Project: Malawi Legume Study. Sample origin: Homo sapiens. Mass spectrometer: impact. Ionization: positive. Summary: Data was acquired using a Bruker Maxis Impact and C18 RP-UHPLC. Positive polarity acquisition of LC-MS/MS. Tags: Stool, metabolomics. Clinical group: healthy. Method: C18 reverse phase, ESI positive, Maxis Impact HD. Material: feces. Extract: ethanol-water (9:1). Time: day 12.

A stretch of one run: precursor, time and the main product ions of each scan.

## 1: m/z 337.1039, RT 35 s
337.1066 100
315.0088 12
334.9850 11
154.0163 9
313.2120 9
175.1452 8
318.2039 8
116.9860 7
192.8680 7
194.9914 7
236.9423 7
154.0865 7
290.0218 6
174.9833 6
125.0934 6
331.9004 6

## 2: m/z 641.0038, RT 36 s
640.9988 100
603.0074 35
399.2702 34
602.0248 34
622.0219 34
596.5651 33
183.9643 31
582.0151 31
455.9879 30
118.0918 29
450.0401 28
443.8885 27
509.2044 27
539.9982 25
638.2893 24
502.8066 23
509.4214 23
550.0254 23

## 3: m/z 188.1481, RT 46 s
145.1328 100
128.1078 46
188.1485 19
86.0947 11
163.9373 11
181.9576 10
131.1158 10
129.1107 9
182.9608 8
143.9966 8
128.9424 7
135.9449 6
141.9572 6
103.9967 6
158.9278 5
148.9513 4
169.1320 4
170.0834 4

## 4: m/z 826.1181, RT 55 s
622.0289 100
205.0967 42
188.0714 32
623.0314 14
621.9788 10
644.0157 9
540.0078 5
146.0606 4
147.0673 4
455.9849 4
189.0748 4
477.9900 3
159.0914 3
228.0829 3
333.9539 3
413.9709 3
521.1260 2
530.9890 2

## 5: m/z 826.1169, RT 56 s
622.0283 100
205.0970 29
188.0710 22
623.0345 17
643.9993 7
146.0557 4
205.0528 4
558.0094 4
621.9231 3
624.0497 3
477.9905 3
206.0986 2
289.9442 2
203.0468 2
332.9431 2
540.0094 2
188.0400 2
232.9235 2

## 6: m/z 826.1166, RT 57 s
622.0283 100
205.0960 24
188.0719 19
623.0332 6
540.0124 5
644.0066 5
558.0164 4
203.0504 3
146.0562 3
624.0420 3
477.9991 3
189.0745 3
331.9549 2
269.9373 2
287.9445 2
475.9846 2
547.5451 2
413.9740 2

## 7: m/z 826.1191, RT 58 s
622.0298 100
205.0973 24
188.0709 23
623.0306 13
206.1009 5
540.0046 4
644.0169 4
189.0693 4
146.0573 3
475.9966 3
624.0460 3
159.0913 2
287.9497 2
332.9500 2
621.8387 2
645.0187 2
274.9333 2
376.9445 2

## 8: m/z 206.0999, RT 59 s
188.0708 100
146.0603 26
189.0738 13
118.0639 9
144.0807 8
159.0918 5
132.0815 5
170.0604 3
143.0721 3
147.0603 3
142.0662 2
130.0645 2
117.0576 2
115.0572 1

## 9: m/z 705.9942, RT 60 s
644.0073 100
339.2324 17
645.0308 11
433.9161 10
405.1014 10
482.1802 9
637.5752 9
645.0112 8
558.6711 8
685.9774 7
622.0391 7
432.9890 7
449.9634 7
564.9267 7
426.9338 6
439.2018 6
603.0400 6
604.8543 6

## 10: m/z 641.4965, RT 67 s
602.0213 100
247.9388 36
487.5810 33
460.9781 32
498.7523 29
246.9645 28
582.0097 28
287.9238 26
387.2362 26
451.0204 26
393.0009 25
457.9931 24
512.1859 24
380.8891 23
577.9711 23
621.0610 22
268.9231 21
296.9383 20

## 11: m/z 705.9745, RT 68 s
644.0079 100
705.9823 36
644.9979 19
539.5480 11
394.1729 8
405.0277 8
622.0644 8
573.1266 8
594.0281 7
594.4579 7
622.0259 7
643.8406 7
567.5724 7
581.9967 7
227.9269 6
410.9241 6
577.0800 6
266.9210 6

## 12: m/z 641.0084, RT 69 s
602.0099 100
641.0062 83
225.9385 46
268.9213 41
498.2628 38
518.0170 37
130.8672 36
336.8064 33
601.4058 32
297.1259 31
204.9765 30
366.0140 30
268.9832 27
449.3623 26
461.0029 26
436.0497 25
196.8816 23
125.9917 22

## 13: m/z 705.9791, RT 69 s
644.0115 100
645.0145 15
602.0290 7
644.1186 6
622.0612 5
531.0291 5
414.9604 5
560.8642 4
608.0314 4
347.1254 4
558.0403 4
563.8682 4
440.9852 4
337.2063 4
625.5632 4
362.8065 4
383.8897 4
397.1179 4

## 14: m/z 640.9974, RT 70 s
622.0275 100
602.0292 91
603.0196 70
437.4792 59
344.8874 54
591.9537 54
339.1547 52
471.3419 52
580.5095 52
601.9780 52
553.4625 48
276.9690 45
600.7407 43
608.0269 43
125.9926 41
516.7684 41
597.9424 41
257.0035 39

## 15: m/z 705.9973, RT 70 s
644.0156 100
645.0154 29
602.0161 19
705.9890 17
634.7807 11
603.0352 9
473.9649 9
458.2871 7
463.4796 7
645.9973 7
371.0217 7
382.9454 7
501.1237 7
613.0037 7
321.0459 6
641.2155 6
703.9801 6
523.9596 6

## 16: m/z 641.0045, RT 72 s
640.9985 100
602.0125 79
455.4203 48
361.1374 32
425.9790 32
468.9136 32
338.9966 26
347.0971 26
401.9300 26
477.9838 25
425.4506 24
269.9372 23
318.7295 23
501.9909 23
634.2751 21
455.9901 20
601.2943 20
286.9413 19

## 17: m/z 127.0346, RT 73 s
127.0386 100
84.9591 75
102.9687 11
109.0355 10
111.0913 10
82.0618 6
114.0443 5
103.9534 5
116.9689 5

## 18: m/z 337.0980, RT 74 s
323.0629 100
156.0399 68
203.1043 66
256.1115 66
132.9578 63
151.1491 55
312.0448 55
196.9920 53
125.0046 47
130.0528 47
313.0541 47
166.9981 45
261.2223 45
312.9159 45
314.9942 42

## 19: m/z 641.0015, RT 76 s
641.0002 100
602.0259 50
199.9687 21
603.0415 19
582.0248 18
341.9701 15
638.0150 15
580.0329 14
424.0524 13
545.1172 13
210.9221 12
452.8102 12
477.2531 12
455.9868 11
534.1375 11
577.5550 11
312.9441 11
563.9984 11

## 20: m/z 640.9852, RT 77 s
602.0235 100
423.1258 30
355.2065 29
325.9973 28
267.9495 27
391.9756 27
582.0082 27
212.9194 25
332.0718 25
575.6742 25
245.9700 24
603.0256 24
333.9506 23
568.8854 23
405.9165 22
481.9838 22
288.9273 21
508.1390 21

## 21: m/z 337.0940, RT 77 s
334.8649 100
156.0240 88
316.9785 85
321.2111 85
219.1414 79
259.1230 73
335.1579 61
221.0516 58
272.9248 58
314.2212 58
162.9976 55
274.8591 52
277.2163 52
333.0110 52
206.0611 48

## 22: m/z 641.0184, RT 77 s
602.0208 100
385.3818 41
348.0356 40
581.9911 40
372.2940 39
173.9678 37
229.9294 37
274.1913 36
186.9612 34
321.6631 34
435.9571 33
469.9504 33
479.7654 33
544.0180 33
246.9305 31
456.9321 31
175.0265 29
339.2247 29

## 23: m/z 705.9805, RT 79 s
644.0107 100
705.9721 18
602.0223 17
645.0181 14
685.9933 9
355.0835 7
463.5468 7
582.0081 6
471.1529 6
591.9643 6
230.9348 5
443.4480 5
503.4712 5
84.0838 5
657.0303 5
244.9539 5
641.5039 5
538.9926 4

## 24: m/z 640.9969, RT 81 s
641.0010 100
602.0185 38
582.0189 35
144.0650 32
463.2342 30
368.9552 29
399.0127 29
248.9182 28
411.0348 28
569.2742 28
573.1037 25
324.9658 24
489.1874 24
450.8727 23
458.0909 23
437.9155 22
332.0825 21
617.0192 21

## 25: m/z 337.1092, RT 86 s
206.1199 100
265.9731 80
317.1968 80
219.0488 78
189.0063 63
272.0443 59
330.8560 59
333.1254 56
209.0359 54
287.0439 54
303.0327 49
333.1622 46
290.0527 44
268.0583 41
302.1727 41
333.3064 39

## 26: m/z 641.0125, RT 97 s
641.0049 100
602.0246 38
622.0610 29
348.9231 28
582.0234 25
417.9738 22
291.9475 21
185.0354 20
340.0931 20
507.5460 20
434.5005 19
622.4512 19
613.0287 18
244.9687 17
416.9358 17
561.9996 17
359.9763 16
496.9204 16

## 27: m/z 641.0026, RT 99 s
602.0252 100
641.0062 92
518.0070 30
582.0096 29
601.9460 27
368.3691 26
315.9028 24
333.9553 23
208.8784 21
370.6877 21
597.9556 20
282.0326 19
342.9252 19
435.0702 19
246.9843 18
480.9817 18
490.9371 18
303.2230 17

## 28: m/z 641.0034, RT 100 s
641.0065 100
602.0252 43
582.0200 18
352.9516 16
333.9623 14
476.0113 12
498.0092 12
249.9055 11
521.9668 11
311.1834 11
339.0024 11
395.9756 11
417.9763 11
296.9391 11
318.9902 11
622.0249 11
207.9527 10
438.9185 10

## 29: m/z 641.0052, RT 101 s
641.0064 100
602.0280 50
547.9321 36
562.0107 25
639.3275 25
582.0140 22
507.1137 20
561.9396 20
393.3129 18
185.9863 17
270.9713 17
601.9916 17
455.9903 16
124.9539 15
278.8641 15
293.0105 15
394.4847 15
373.9567 14

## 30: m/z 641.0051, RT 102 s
641.0002 100
602.0237 76
582.0294 17
601.7705 15
274.9397 13
415.0306 12
287.9485 12
352.9491 12
568.8919 12
360.0097 12
195.1051 11
603.0158 11
622.0157 11
155.0182 11
394.9520 11
548.9496 11
457.8569 11
268.9355 10

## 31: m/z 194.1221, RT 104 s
179.0529 100
128.9842 31
135.0386 30
170.0529 27
156.1057 25
173.0515 25
142.0181 23
143.0037 23
160.0284 23
176.0211 23
91.0533 21
170.9601 21
107.0469 20
156.0530 19

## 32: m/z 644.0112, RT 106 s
644.0126 100
641.0024 14
641.5114 7
602.0237 6
506.8707 4
273.8820 3
538.0225 3
279.1568 3
616.7010 3
495.8519 3
572.1281 2
275.7971 2
391.9847 2
638.9921 2
540.0089 2
641.7657 2
278.3438 2
257.9952 2

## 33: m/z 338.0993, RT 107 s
336.1493 100
321.1165 67
309.9090 51
109.0982 49
331.6769 49
310.0621 46
220.9638 44
239.8121 43
80.9374 39
182.0534 38
191.0249 36
261.1248 36
309.9605 36
257.1954 34
137.0579 33
244.8975 33
235.0636 31

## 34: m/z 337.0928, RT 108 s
335.2190 100
188.9452 62
84.9375 58
120.0853 58
215.1862 56
332.2311 53
265.0948 49
311.1636 49
291.1235 47
194.7845 40
308.0196 40
278.9722 38
319.1256 38
322.8899 36
331.0991 36

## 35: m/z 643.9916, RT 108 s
602.0203 100
641.5139 58
641.0157 55
449.7252 40
326.9973 30
601.9839 30
245.1194 29
603.0287 29
354.9293 25
641.3193 24
327.2151 23
631.0120 22
641.7731 22
417.1523 22
542.0570 22
228.9747 21
537.9751 21
462.8335 20

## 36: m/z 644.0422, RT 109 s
641.0030 100
602.0215 61
642.0079 31
393.9719 26
557.0275 26
641.4976 26
598.4908 22
541.9172 21
321.3627 20
534.8867 19
583.2217 19
204.0914 18
216.0933 18
254.9241 18
285.1697 18
416.8960 18
444.9907 18
545.5917 18

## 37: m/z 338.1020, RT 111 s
130.0666 100
265.1672 98
120.0797 77
304.1718 60
204.0952 58
193.0978 56
219.1208 56
223.1167 56
317.1661 53
336.1408 51
181.0116 46
191.1160 46
291.1293 46
295.1944 46
322.1244 46
146.0591 42
331.2126 42
336.1084 40

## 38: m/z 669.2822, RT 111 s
622.0311 100
623.0266 21
522.2151 13
522.2530 8
188.0669 8
455.9799 8
488.5304 8
620.9458 8
196.1181 7
325.0343 7
227.0276 7
290.1461 7
337.0947 7
411.9993 6
602.3984 6
204.9090 6
458.9870 6
126.0546 6

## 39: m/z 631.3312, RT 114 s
245.1119 100
631.3331 69
387.2272 39
187.1082 19
346.1621 17
341.2265 13
337.2015 13
201.1196 10
246.1090 9
274.0983 8
159.1097 8
287.1817 8
388.2122 8
448.2382 7
537.6331 7
286.1763 7
247.1150 7
540.7208 7

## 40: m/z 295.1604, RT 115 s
136.0776 100
250.9384 30
287.0235 28
174.9875 21
197.1304 20
216.0227 20
218.0712 19
171.1119 18
124.0202 17
221.0733 17
137.0782 16
144.0912 16
193.0785 16
217.1232 16
194.0979 15
238.0997 14
135.0587 13
249.0466 13

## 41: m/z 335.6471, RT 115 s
281.1284 100
112.0102 82
313.2242 74
265.9806 71
319.1562 71
294.9027 69
235.9409 67
107.0945 65
160.0748 59
217.0771 57
86.0379 51
121.0868 51
153.1063 49
262.9676 49
172.0763 47
330.0728 47
176.0707 45
144.0686 43

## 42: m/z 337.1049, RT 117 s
337.1038 100
277.9471 9
146.0552 7
252.1242 6
251.0416 6
242.1932 6
86.0971 6
281.1210 6
335.2206 5
165.9712 4
197.0102 4
251.0805 4
305.0303 4
207.1258 4
244.8998 4
316.9822 4
320.1684 4
237.9634 4

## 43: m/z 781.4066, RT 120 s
781.4141 100
553.2980 28
622.0225 28
355.1959 22
181.0969 16
583.2336 14
199.1089 12
437.6718 12
478.2065 12
554.3084 12
201.1228 11
356.7934 10
367.1755 10
612.5132 10
278.1499 9
340.1033 9
509.7386 9
535.2848 9

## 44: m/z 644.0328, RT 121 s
602.0240 100
641.0135 55
455.9829 33
641.5072 29
582.0339 26
555.5353 23
518.0092 22
506.2859 19
241.9784 17
328.0008 17
637.9620 17
211.9213 16
519.6213 16
350.9792 15
502.1090 15
446.0981 15
583.0179 15
309.0049 14

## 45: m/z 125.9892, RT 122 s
84.9587 100
102.9687 18
97.0684 6
125.9874 6
116.9692 4

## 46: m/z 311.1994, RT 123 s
311.1989 100
211.1428 19
101.0539 10
238.9448 10
309.1447 9
191.1463 9
151.0752 8
156.9934 8
277.1648 8
185.1290 7
249.1191 7
259.0915 7
260.9946 7
261.9158 7
219.8687 6
281.0925 6
103.1217 6
159.1034 6

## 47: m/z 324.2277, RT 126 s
324.2279 100
224.1787 16
178.1106 11
197.1258 11
241.0355 9
291.0377 8
292.2818 8
307.0701 8
89.0576 7
197.0413 7
289.1276 7
317.1747 7
110.9755 7
198.1252 6
239.0399 6
268.0605 6
269.8851 6
141.1008 6

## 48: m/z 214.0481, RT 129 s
214.0482 100
143.9950 32
168.0836 13
138.9855 9
143.9460 9
126.0915 8
125.9850 7
200.9265 5
84.9605 5

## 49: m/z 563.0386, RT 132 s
293.0138 100
294.0162 15
271.0289 11
321.0743 11
231.1344 10
277.9208 9
403.6532 9
457.1639 8
474.5096 8
224.9342 8
357.9413 8
272.0429 8
295.0132 8
302.0295 8
373.4011 8
415.0882 7
514.8602 7
127.0423 7

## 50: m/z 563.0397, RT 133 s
293.0143 100
294.0185 20
295.0083 18
271.0288 12
363.0189 5
199.1373 5
364.0142 4
340.0035 4
288.0772 4
292.2104 4
463.5601 4
292.9118 4
265.8714 4
263.0130 4
292.9530 4
309.9820 3
296.1239 3
545.1271 3

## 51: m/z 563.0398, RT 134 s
293.0179 100
295.0121 21
345.0023 18
294.0129 17
529.3595 8
272.0069 7
464.9219 7
297.0213 7
394.0858 7
450.9757 7
265.0960 7
331.1921 7
261.0446 6
304.8135 6
310.9901 6
428.1253 6
545.7250 6
552.7003 6

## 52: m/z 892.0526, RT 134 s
622.0311 100
271.0323 49
156.0124 18
623.0339 12
540.0090 7
669.3449 6
270.0872 4
279.0531 4
691.9966 4
808.1853 4
474.0940 4
834.3677 4
272.0392 4
393.9638 4
518.6675 4
510.9800 4
457.0475 4
752.2756 4

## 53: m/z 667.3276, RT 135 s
622.0271 100
623.0267 23
627.5007 16
186.0754 15
144.0716 13
366.1372 12
600.1691 12
558.0255 12
627.7002 12
83.0512 11
496.5852 11
641.0120 11
625.1148 10
201.0853 10
496.9296 10
192.0616 9
251.0727 9
84.0430 9

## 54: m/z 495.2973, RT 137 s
495.2994 100
466.2734 15
155.1209 12
493.2321 11
252.0730 11
225.0904 10
493.2848 9
169.1322 9
493.7667 8
336.0447 8
357.0054 7
479.2585 7
117.0972 7
314.1689 7
147.0441 6
284.9496 6
352.1751 6
129.1016 6

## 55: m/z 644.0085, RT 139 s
644.0068 100
602.0248 17
641.0057 14
562.0156 10
582.0087 9
641.5083 7
518.0106 6
499.0257 5
145.1402 4
331.1697 4
529.9582 4
537.9976 4
346.1089 4
399.0531 4
125.9078 4
326.0942 4
640.9309 4
485.1523 4

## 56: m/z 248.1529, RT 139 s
248.1554 100
225.0904 93
229.2050 64
155.1162 39
210.0677 25
226.0967 17
212.1682 15
112.1109 14
120.0562 10
115.1025 9
119.0479 9
197.1066 8
225.0434 8
196.1192 8
239.1247 8
166.0668 8
240.1382 8
179.0830 7

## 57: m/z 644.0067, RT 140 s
644.0073 100
641.5028 24
602.0281 14
641.0174 14
311.9476 10
583.7384 8
575.4610 7
268.8484 6
491.1216 6
244.9442 6
555.1301 6
566.8232 6
622.0333 6
342.8461 5
514.5927 5
537.9893 5
582.0139 5
389.9062 5

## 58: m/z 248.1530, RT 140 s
248.1535 100
225.0919 83
229.2015 50
155.1191 23
112.1111 13
226.0942 11
227.1501 9
210.0700 8
230.2051 7
115.1066 6
119.0472 6
240.1376 6
212.1687 6
245.0234 5
84.0822 4
227.0988 3
213.1805 3
148.0713 3

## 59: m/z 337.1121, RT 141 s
281.0170 100
332.2234 71
102.0556 67
285.0648 60
335.2512 60
331.2394 58
145.0957 53
165.1364 51
176.1144 49
110.0715 47
160.9891 47
168.0289 44
205.1122 44
313.2093 44
333.3423 44
205.0433 42
331.1451 42
212.9204 40

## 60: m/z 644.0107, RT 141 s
644.0145 100
640.9977 27
622.0270 11
602.0388 9
369.6553 8
590.1693 6
473.6823 6
264.9308 6
518.3822 6
539.7400 5
413.2325 5
215.1356 5
261.0226 5
598.9863 5
121.0307 5
433.1109 5
265.9147 4
583.8083 4

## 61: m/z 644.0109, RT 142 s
644.0114 100
641.0142 11
641.5064 5
602.0249 4
215.1415 2
622.0226 2
427.2223 1
495.3035 1
603.0156 1
642.0149 1
415.2657 1
531.0223 1
331.9502 1
542.9995 1
533.2761 1
572.1439 1
596.7856 1
234.0644 1

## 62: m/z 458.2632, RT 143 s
458.2682 100
206.1143 24
222.1112 21
456.2558 20
205.1408 12
276.2104 11
346.8397 10
327.1333 9
221.1299 9
363.6924 8
390.0776 8
388.0454 8
455.3073 8
279.0452 8
439.2038 8
455.2745 8
434.2067 8
84.0844 7

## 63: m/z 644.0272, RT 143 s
602.0278 100
640.9950 76
641.5116 48
525.9438 26
603.0186 26
334.0050 23
582.0607 23
300.9354 21
436.9709 21
211.1027 20
373.9617 20
303.1418 19
340.2336 19
413.1702 19
269.9944 18
215.1466 17
513.4907 17
421.1463 17

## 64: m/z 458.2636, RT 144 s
458.2674 100
206.1208 18
222.1089 16
361.3820 9
205.1300 8
294.2368 7
380.4407 7
204.1001 7
294.2134 7
85.1041 7
210.1679 7
288.9653 7
86.1043 7
136.0741 7
187.0636 6
337.2143 6
423.0724 6
215.0231 6

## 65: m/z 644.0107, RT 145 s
644.0121 100
640.9952 20
602.0187 16
641.5008 10
477.9919 8
394.9884 7
552.0895 7
637.9812 6
489.0423 6
285.9881 5
601.9722 5
126.9944 5
205.9575 5
306.7080 5
479.9926 5
582.5161 5
605.1030 5
331.9557 5

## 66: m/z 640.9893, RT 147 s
640.9922 100
602.0217 88
622.0410 29
269.1660 24
370.7713 20
529.9299 20
406.0388 19
637.9838 19
639.3485 19
287.9149 18
497.6959 18
250.9816 17
574.5367 17
604.0298 17
593.9923 16
191.0768 15
212.9869 15
287.8696 15

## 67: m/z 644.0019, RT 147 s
644.0108 100
602.0245 23
641.0059 20
603.0289 9
593.4050 8
548.4783 7
603.0602 6
247.8671 5
363.1720 5
438.5153 5
492.7458 5
594.7454 5
624.2938 5
182.1085 5
513.4789 5
386.1992 5
601.8940 5
369.8738 5

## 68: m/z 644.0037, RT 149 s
644.0124 100
641.0002 24
602.0274 21
641.5022 10
126.0566 7
401.0407 6
405.9930 6
208.9220 5
333.9531 5
347.9026 5
289.9463 5
564.3038 5
397.2533 5
518.9315 5
641.9698 5
261.9308 4
398.9608 4
577.5770 4

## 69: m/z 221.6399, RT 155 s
107.0484 100
206.1204 40
135.0462 16
100.0725 9
121.0622 9
199.9675 8
207.1211 8
208.1206 7
108.0494 6
140.9577 6
159.1151 6

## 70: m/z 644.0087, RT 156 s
644.0118 100
602.0267 32
641.0105 13
641.5049 12
345.0507 7
588.0426 7
466.8516 6
542.0198 6
583.0865 6
270.9215 5
350.1111 5
536.1503 5
415.1738 5
570.1868 5
164.1911 5
440.0264 5
125.9899 5
245.9493 5

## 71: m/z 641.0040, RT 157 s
641.0058 100
602.0153 28
552.3821 17
543.6705 16
630.8672 15
500.0026 15
590.4504 14
431.9230 14
488.9062 14
622.0272 14
403.2472 13
432.8842 12
582.0088 12
237.1236 12
388.1386 12
484.9838 12
626.5720 11
522.0182 11

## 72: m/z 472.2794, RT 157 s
472.2833 100
236.1276 46
206.1206 34
235.1435 22
388.9799 15
468.9424 12
455.2544 11
248.8343 11
279.0034 11
304.9079 11
311.9971 11
448.6711 10
334.9605 10
401.2124 10
103.0584 9
283.0327 9
399.1570 9
470.1664 9

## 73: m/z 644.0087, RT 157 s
644.0096 100
641.0070 32
641.5073 19
602.0270 10
582.0295 9
378.4598 8
436.9418 8
480.9128 7
488.3426 7
373.1521 7
169.9565 6
414.9608 6
476.0081 6
540.0134 6
292.9333 6
109.0511 6
385.1244 6
510.8018 6

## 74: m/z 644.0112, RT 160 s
644.0123 100
640.9998 18
602.0350 7
641.5111 5
517.9970 4
603.0302 3
215.1025 3
271.1164 3
505.0657 3
546.0334 3
145.0900 3
429.0433 3
168.0613 3
254.9176 3
369.9471 3
596.9777 3
233.0683 2
319.9999 2
